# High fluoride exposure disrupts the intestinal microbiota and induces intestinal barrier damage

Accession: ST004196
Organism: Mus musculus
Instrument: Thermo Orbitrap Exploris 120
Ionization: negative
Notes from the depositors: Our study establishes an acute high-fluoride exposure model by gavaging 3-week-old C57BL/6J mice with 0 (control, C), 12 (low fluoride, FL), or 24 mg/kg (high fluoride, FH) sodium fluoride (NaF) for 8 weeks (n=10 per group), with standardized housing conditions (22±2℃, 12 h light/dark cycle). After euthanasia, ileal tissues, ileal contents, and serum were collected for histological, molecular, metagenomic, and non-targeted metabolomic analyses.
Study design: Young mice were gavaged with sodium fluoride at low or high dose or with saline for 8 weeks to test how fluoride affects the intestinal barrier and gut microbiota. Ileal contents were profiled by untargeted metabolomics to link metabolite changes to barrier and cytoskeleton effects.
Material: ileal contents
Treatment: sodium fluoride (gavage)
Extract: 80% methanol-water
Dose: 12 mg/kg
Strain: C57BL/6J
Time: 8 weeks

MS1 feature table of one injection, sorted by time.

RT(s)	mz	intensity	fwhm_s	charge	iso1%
361	460.1175	3.4e5	7	1	30
361	456.0686	9.0e5	2	1	27
362	414.1262	6.7e5	2	1	26
362	462.2276	4.8e5	2	-	-
362	533.2911	3.5e5	9	-	-
362	209.8334	3.5e5	6	-	-
362	100.9363	1.3e6	4	-	-
362	116.9314	5.5e5	1	-	-
362	234.8195	1.7e6	16	-	-
362	257.2118	1.0e6	2	1	17
362	436.0656	7.1e5	2	1	29
362	236.8166	5.4e5	18	-	-
362	244.8482	4.1e5	22	-	-
362	527.2989	3.8e5	3	1	44
362	537.3269	1.7e6	3	1	31
362	200.8585	1.7e6	28	-	-
362	472.0423	9.2e5	2	1	27
362	317.2115	6.1e5	2	1	22
362	609.2578	4.8e5	3	1	43
362	160.8419	3.6e5	22	-	-
363	369.1730	1.5e6	6	1	23
363	593.3686	4.1e5	3	1	36
363	457.3314	5.3e5	2	1	25
363	463.3261	3.9e5	3	-	-
364	341.2114	3.4e5	2	-	-
364	347.1704	1.2e6	2	1	23
364	323.1709	7.3e5	3	1	17
364	404.2792	6.6e5	2	1	28
364	485.2822	1.7e6	29	-	-
364	250.1444	1.4e6	2	1	22
364	542.2204	9.4e5	2	1	49
364	384.2535	8.6e5	2	1	30
364	395.2284	3.4e5	2	-	-
364	380.2797	1.9e6	2	1	31
365	548.2961	8.1e5	4	1	27
365	626.2395	5.9e5	3	1	44
365	961.6242	3.3e5	2	1	89
365	295.2272	1.5e6	3	1	24
365	450.2982	4.3e5	3	-	-
365	446.3269	9.0e5	2	1	28
366	545.3322	1.3e6	2	1	32
366	617.2623	3.6e5	3	1	52
366	253.7934	3.4e5	7	1	25
366	507.3157	3.7e5	3	1	31
366	403.2845	3.2e5	2	-	-
367	365.2689	3.5e5	2	-	-
367	155.8653	1.8e6	20	-	-
367	367.2457	1.2e6	2	1	19
367	418.1575	1.1e6	2	1	30
367	391.2843	6.2e5	2	-	-
367	382.1810	4.1e5	2	-	-
367	412.3423	4.1e5	2	1	36
367	169.8336	3.6e5	15	-	-
367	335.2351	1.8e6	2	1	18
367	360.2535	1.4e6	2	1	26
367	822.6212	7.6e5	2	1	59
367	460.0998	6.7e5	2	1	28
367	599.5247	5.7e5	2	-	-
367	395.2907	5.5e5	3	1	30
367	345.2637	3.9e5	2	-	-
367	460.1789	3.8e5	2	1	32
368	476.2774	2.7e6	28	1	27
368	558.3325	6.1e5	4	1	41
368	153.8682	2.7e6	18	-	-
368	557.4555	7.1e5	8	-	-
368	447.1890	5.7e5	3	-	-
368	157.8624	3.8e5	8	-	-
368	640.2912	1.2e6	4	1	40
368	100.9291	4.9e5	11	-	-
369	436.1789	1.3e6	2	1	32
369	100.9361	1.2e6	2	-	-
369	312.8355	9.0e5	18	-	-
369	453.3011	7.4e5	2	1	27
369	668.2863	7.0e5	4	-	-
369	499.3061	6.8e5	2	1	30
369	372.2303	5.9e5	3	1	25
369	497.0953	3.7e5	2	1	24
369	371.2219	3.7e5	2	-	-
370	579.3896	3.5e5	2	1	46
370	455.3160	4.1e5	2	1	37
371	479.3370	6.8e5	3	-	-
371	358.2509	1.7e6	3	1	24
371	368.2798	9.2e5	2	1	23
371	628.2395	5.3e5	5	1	37
371	440.2541	3.5e5	6	-	-
371	984.6098	3.2e5	3	-	-
372	578.2394	6.9e5	4	-	-
372	626.2390	1.4e6	4	1	37
372	439.2511	9.7e5	7	-	-
372	983.6064	6.6e5	4	-	-
373	471.3473	7.5e5	3	1	40
373	620.2264	5.6e5	5	-	-
373	441.2982	3.7e5	3	1	33
373	137.8916	1.3e6	39	-	-
373	451.3269	6.7e5	2	1	24
373	548.2961	2.4e6	5	1	30
373	680.1589	4.1e5	5	1	44
373	538.2674	3.6e5	5	1	30
373	297.2428	3.6e5	3	1	19
373	269.2117	3.3e5	3	-	-
